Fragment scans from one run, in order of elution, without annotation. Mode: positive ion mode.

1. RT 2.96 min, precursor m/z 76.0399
high, above 50% of base peak	76.0399
mid, 10-50%	58.0295 / 58.0659
low, below 10%	71.0579

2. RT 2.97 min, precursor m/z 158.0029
high, above 50% of base peak	97.0080 / 106.9922 / 125.0026
mid, 10-50%	78.9976
low, below 10%	60.9870 / 74.0243 / 74.9381 / 75.9360 / 92.9485 / 95.0496 / 112.0759 / 112.1122 / 113.0597 / 115.9644 / 116.9619 / 116.9692 / 120.0235 / 126.0439 / 130.0081 / 134.9716 / 148.0185 / 158.0032

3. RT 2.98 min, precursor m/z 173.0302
high, above 50% of base peak	122.0193 / 150.0141
mid, 10-50%	99.0036 / 107.9507 / 130.9664 / 131.9685 / 132.0036 / 148.9769 / 149.9785
low, below 10%	71.9299 / 72.9376 / 80.9931 / 89.9403 / 90.9035 / 90.9481 / 104.0088 / 108.9510 / 125.9611 / 131.9299 / 149.9405 / 149.9609 / 173.0302

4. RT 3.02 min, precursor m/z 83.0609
high, above 50% of base peak	83.0608
mid, 10-50%	55.0549 / 70.9688
low, below 10%	71.0296

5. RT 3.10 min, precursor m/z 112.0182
high, above 50% of base peak	89.0024 / 98.0076
low, below 10%	59.9309 / 68.0081 / 70.0658 / 70.9424 / 70.9585 / 77.0133 / 79.9969 / 84.0812 / 88.0047 / 88.9687 / 97.0098 / 101.0111 / 107.0127 / 112.0184

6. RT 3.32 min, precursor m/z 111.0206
high, above 50% of base peak	88.0047 / 97.0099
low, below 10%	57.9355 / 78.9991 / 98.9617 / 106.0155

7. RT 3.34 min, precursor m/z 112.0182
high, above 50% of base peak	89.0024 / 98.0076
low, below 10%	59.9309 / 70.9423 / 70.9586 / 77.0133 / 79.9969 / 88.0047 / 88.9688 / 97.0100 / 100.9570 / 101.0110 / 107.0128 / 112.0184

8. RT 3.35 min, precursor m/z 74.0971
high, above 50% of base peak	74.0970
mid, 10-50%	56.0502 / 57.0342
low, below 10%	57.0706 / 69.5102 / 69.5143

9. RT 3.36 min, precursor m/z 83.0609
high, above 50% of base peak	83.0609
mid, 10-50%	55.0550 / 70.9724

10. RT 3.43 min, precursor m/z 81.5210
high, above 50% of base peak	56.9655
mid, 10-50%	79.0547
low, below 10%	53.0394 / 54.0346

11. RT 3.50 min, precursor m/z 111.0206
high, above 50% of base peak	88.0047 / 97.0099
low, below 10%	56.9655 / 57.9355 / 78.9993 / 106.0149

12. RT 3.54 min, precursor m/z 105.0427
high, above 50% of base peak	79.0547 / 95.0496 / 103.0548 / 105.0451
mid, 10-50%	53.0394 / 60.9584

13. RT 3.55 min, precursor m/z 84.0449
high, above 50% of base peak	84.0449
mid, 10-50%	56.0502

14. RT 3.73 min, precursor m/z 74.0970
high, above 50% of base peak	74.0970
mid, 10-50%	56.0502 / 57.0342
low, below 10%	57.0706

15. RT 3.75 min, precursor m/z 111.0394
high, above 50% of base peak	88.0047 / 97.0099
low, below 10%	57.9355 / 78.9991 / 106.0152

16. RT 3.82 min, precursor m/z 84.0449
high, above 50% of base peak	84.0449
mid, 10-50%	56.0502

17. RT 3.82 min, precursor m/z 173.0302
high, above 50% of base peak	122.0194 / 150.0141
mid, 10-50%	89.9403 / 99.0036 / 107.9507 / 130.9665 / 131.9681 / 132.0036 / 148.9770 / 149.9786
low, below 10%	71.9299 / 72.9377 / 80.9932 / 90.9407 / 90.9481 / 97.0080 / 104.0088 / 108.9513 / 125.9611 / 145.0352 / 149.9608 / 173.0300

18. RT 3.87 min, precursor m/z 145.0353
high, above 50% of base peak	122.0193
mid, 10-50%	97.0080 / 121.9662
low, below 10%	60.9871 / 62.9297 / 71.0497 / 78.9976 / 80.9932 / 84.9602 / 99.0034 / 99.0443 / 103.9558 / 104.0088 / 120.0238 / 140.0297 / 145.0352

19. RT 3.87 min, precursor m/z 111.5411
high, above 50% of base peak	88.0047 / 89.0023 / 97.0099 / 98.0076
low, below 10%	56.9657 / 57.9355 / 70.9584 / 77.0132 / 78.9993 / 79.9969 / 98.9616 / 106.0148 / 107.0127

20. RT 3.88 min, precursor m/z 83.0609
high, above 50% of base peak	83.0608
mid, 10-50%	55.0549
low, below 10%	61.7951 / 63.9926 / 71.4674 / 71.4707

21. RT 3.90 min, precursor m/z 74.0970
high, above 50% of base peak	74.0970
mid, 10-50%	56.0502 / 57.0342
low, below 10%	57.0706

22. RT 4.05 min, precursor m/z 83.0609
high, above 50% of base peak	83.0609
mid, 10-50%	55.0551 / 69.9018
low, below 10%	51.4166 / 55.5837 / 59.6266

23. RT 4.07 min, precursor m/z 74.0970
high, above 50% of base peak	74.0970
mid, 10-50%	56.0502 / 57.0342
low, below 10%	57.0706

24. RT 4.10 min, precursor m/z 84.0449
high, above 50% of base peak	84.0449
mid, 10-50%	56.0502

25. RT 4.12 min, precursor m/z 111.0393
high, above 50% of base peak	88.0047 / 97.0099
low, below 10%	57.9355 / 78.9994 / 98.9616 / 106.0151

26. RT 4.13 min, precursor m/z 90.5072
high, above 50% of base peak	56.9656 / 72.0813
low, below 10%	72.0448 / 86.9560

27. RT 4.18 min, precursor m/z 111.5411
high, above 50% of base peak	88.0047 / 89.0024 / 97.0099 / 98.0076
low, below 10%	56.9655 / 57.9354 / 59.9309 / 70.9584 / 77.0133 / 78.9994 / 79.9970 / 98.9616 / 100.0124 / 100.9573 / 106.0150 / 107.0127

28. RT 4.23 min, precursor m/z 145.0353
high, above 50% of base peak	122.0194
mid, 10-50%	97.0080 / 121.9663
low, below 10%	60.9872 / 62.9298 / 71.0498 / 78.9976 / 80.9934 / 84.9602 / 99.0444 / 103.9557 / 104.0090 / 120.0235 / 140.0300 / 145.0353

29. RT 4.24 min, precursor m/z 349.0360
high, above 50% of base peak	349.0354
mid, 10-50%	326.0423
low, below 10%	173.0580 / 230.0781 / 238.8819 / 245.1035 / 250.8216 / 258.8646 / 269.1003 / 302.8552 / 325.0347 / 327.7637 / 336.0389

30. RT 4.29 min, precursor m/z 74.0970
high, above 50% of base peak	74.0970
mid, 10-50%	56.0502 / 57.0342
low, below 10%	57.0706

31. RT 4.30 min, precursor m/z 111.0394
high, above 50% of base peak	88.0047 / 97.0099
low, below 10%	57.9356 / 78.9994 / 98.9617 / 106.0150

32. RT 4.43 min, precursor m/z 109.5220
high, above 50% of base peak	87.0044
mid, 10-50%	74.9982 / 77.9991 / 96.0096 / 98.0140
low, below 10%	65.9929 / 67.0549 / 71.9408 / 72.9377 / 81.0706 / 82.0657 / 84.0034 / 86.0066 / 89.0088 / 90.9481

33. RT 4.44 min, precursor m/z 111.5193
high, above 50% of base peak	88.0047 / 89.0023 / 97.0099
mid, 10-50%	98.0076
low, below 10%	57.9354 / 70.9584 / 78.9993 / 79.9970 / 84.9462 / 98.9617 / 100.0135 / 106.0151 / 107.0130

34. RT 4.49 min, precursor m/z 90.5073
high, above 50% of base peak	72.0814
mid, 10-50%	56.9655
low, below 10%	72.0450

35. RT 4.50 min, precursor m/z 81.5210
high, above 50% of base peak	56.9656 / 79.0548
mid, 10-50%	53.0393 / 54.0345

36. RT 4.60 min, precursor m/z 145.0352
high, above 50% of base peak	122.0194
mid, 10-50%	97.0079 / 121.9663
low, below 10%	62.9298 / 75.9863 / 78.9976 / 99.0445 / 124.9910 / 145.0361

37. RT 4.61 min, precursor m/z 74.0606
high, above 50% of base peak	56.0502 / 74.0606
mid, 10-50%	57.0343
low, below 10%	59.8468 / 62.2958

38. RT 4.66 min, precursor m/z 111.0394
high, above 50% of base peak	88.0047 / 97.0099
low, below 10%	57.9354 / 78.9992 / 98.9615 / 106.0152

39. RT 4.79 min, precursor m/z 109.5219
high, above 50% of base peak	87.0044
mid, 10-50%	74.9981 / 77.9991 / 96.0096 / 98.0139
low, below 10%	65.9930 / 67.0549 / 71.0838 / 71.9409 / 72.9378 / 75.1043 / 81.0706 / 82.0656 / 84.0034 / 86.0071 / 89.0089 / 90.9480

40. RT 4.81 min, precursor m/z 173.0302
high, above 50% of base peak	122.0194 / 150.0142
mid, 10-50%	72.9376 / 89.9403 / 99.0037 / 107.9508 / 130.9666 / 131.9680 / 132.0037 / 145.0354 / 148.9771 / 149.9788 / 173.0299
low, below 10%	71.9300 / 80.9933 / 90.9408 / 90.9482 / 104.0088 / 108.9515 / 113.9638 / 125.9610 / 126.9617

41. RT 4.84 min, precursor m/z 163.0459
high, above 50% of base peak	139.9822 / 140.0298 / 163.0462
mid, 10-50%	80.9456 / 105.0339 / 116.9663 / 121.9568
low, below 10%	80.9307 / 84.9601 / 91.0549 / 93.0700 / 95.0493 / 98.9411 / 98.9559 / 105.0704 / 107.0857 / 117.0546 / 117.0702 / 122.0194 / 123.0805 / 138.0340 / 145.0648

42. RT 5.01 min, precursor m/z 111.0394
high, above 50% of base peak	88.0047 / 97.0099
low, below 10%	57.9354 / 78.9993 / 98.9617 / 106.0151

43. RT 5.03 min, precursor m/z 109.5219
high, above 50% of base peak	87.0044
mid, 10-50%	77.9993 / 96.0097 / 98.0140
low, below 10%	65.9930 / 67.0549 / 71.9408 / 72.9378 / 74.9982 / 82.0656 / 86.0070 / 90.9482

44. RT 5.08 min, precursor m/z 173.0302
high, above 50% of base peak	122.0194 / 150.0141
mid, 10-50%	72.9377 / 89.9403 / 99.0036 / 107.9507 / 130.9665 / 131.9683 / 132.0036 / 145.0353 / 148.9771 / 149.9787 / 173.0296
low, below 10%	71.9299 / 80.9931 / 90.9407 / 90.9479 / 104.0089 / 108.9512 / 125.9610 / 126.9614 / 149.9607

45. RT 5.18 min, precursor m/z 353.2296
high, above 50% of base peak	353.2291
mid, 10-50%	307.8017 / 330.8169
low, below 10%	62.9836 / 91.0544 / 202.2257 / 252.1414

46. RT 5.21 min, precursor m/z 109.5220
high, above 50% of base peak	87.0045
mid, 10-50%	77.9993 / 96.0096 / 98.0139
low, below 10%	67.0548 / 71.9408 / 72.9377 / 74.9981 / 81.0704 / 82.0656 / 86.0068 / 89.0088 / 90.9481

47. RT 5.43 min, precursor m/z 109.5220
high, above 50% of base peak	87.0045
mid, 10-50%	77.9992 / 96.0097 / 98.0140
low, below 10%	65.9929 / 67.0548 / 71.9408 / 72.9377 / 74.9983 / 82.0657 / 86.0068 / 89.0085 / 90.9478

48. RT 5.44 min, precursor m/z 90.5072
high, above 50% of base peak	72.0813
low, below 10%	56.9654 / 57.8507 / 59.5067 / 74.2230 / 80.7921

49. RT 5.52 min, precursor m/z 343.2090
high, above 50% of base peak	343.2086
mid, 10-50%	240.2321
low, below 10%	57.0707 / 258.3049 / 278.9026

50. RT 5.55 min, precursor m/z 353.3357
high, above 50% of base peak	85.0288
mid, 10-50%	353.3354
low, below 10%	57.0342 / 57.0706 / 95.0859 / 153.1583 / 183.1743 / 285.2056

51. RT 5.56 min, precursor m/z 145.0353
high, above 50% of base peak	122.0194
mid, 10-50%	62.9298 / 97.0080 / 121.9663 / 145.0352
low, below 10%	60.9872 / 71.0499 / 78.9976 / 99.0036 / 99.0445 / 103.9560 / 104.0088 / 120.0239 / 127.0391 / 140.0296

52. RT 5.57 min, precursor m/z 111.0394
high, above 50% of base peak	88.0047 / 97.0099
low, below 10%	57.9355 / 78.9992 / 100.0139 / 106.0151

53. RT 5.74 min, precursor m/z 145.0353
high, above 50% of base peak	122.0194
mid, 10-50%	62.9298 / 97.0081 / 121.9663 / 145.0353
low, below 10%	60.9871 / 71.0498 / 78.9976 / 99.0445 / 103.9558 / 104.0088 / 120.0239 / 127.0392 / 140.0298

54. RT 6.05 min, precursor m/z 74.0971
high, above 50% of base peak	74.0970
mid, 10-50%	56.0502 / 57.0342
low, below 10%	57.0706 / 70.0659 / 70.2354

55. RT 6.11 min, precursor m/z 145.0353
high, above 50% of base peak	121.9663 / 122.0194
mid, 10-50%	62.9298 / 97.0080 / 99.0445 / 145.0353
low, below 10%	60.9872 / 71.0498 / 78.9976 / 99.0036 / 103.9559 / 104.0089 / 127.0392 / 140.0299

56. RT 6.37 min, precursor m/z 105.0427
high, above 50% of base peak	61.0849 / 105.0451
mid, 10-50%	60.0816 / 79.0549 / 95.0494

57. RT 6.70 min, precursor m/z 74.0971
high, above 50% of base peak	74.0970
mid, 10-50%	56.0502 / 57.0342
low, below 10%	57.0706 / 70.2304

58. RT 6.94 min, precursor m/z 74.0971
high, above 50% of base peak	74.0970
mid, 10-50%	56.0503
low, below 10%	57.0342 / 57.0706 / 70.0657

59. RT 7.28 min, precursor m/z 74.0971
high, above 50% of base peak	74.0970
mid, 10-50%	56.0502
low, below 10%	57.0342 / 57.0706 / 69.6972

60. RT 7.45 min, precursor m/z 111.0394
high, above 50% of base peak	88.0047 / 97.0099
low, below 10%	57.9355 / 78.9995 / 98.9616 / 100.0112 / 106.0151

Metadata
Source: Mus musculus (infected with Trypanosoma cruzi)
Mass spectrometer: Q Exactive
Preparation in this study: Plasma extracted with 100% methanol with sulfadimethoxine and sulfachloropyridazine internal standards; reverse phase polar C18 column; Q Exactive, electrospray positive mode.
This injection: material: blood plasma; latitude and longitude as deposited: 35.19 N, 97.44 W; method: polar C18, positive mode, Q Exactive; extract: methanol (100%); health: acute Chagas disease; treatment: untreated
Study: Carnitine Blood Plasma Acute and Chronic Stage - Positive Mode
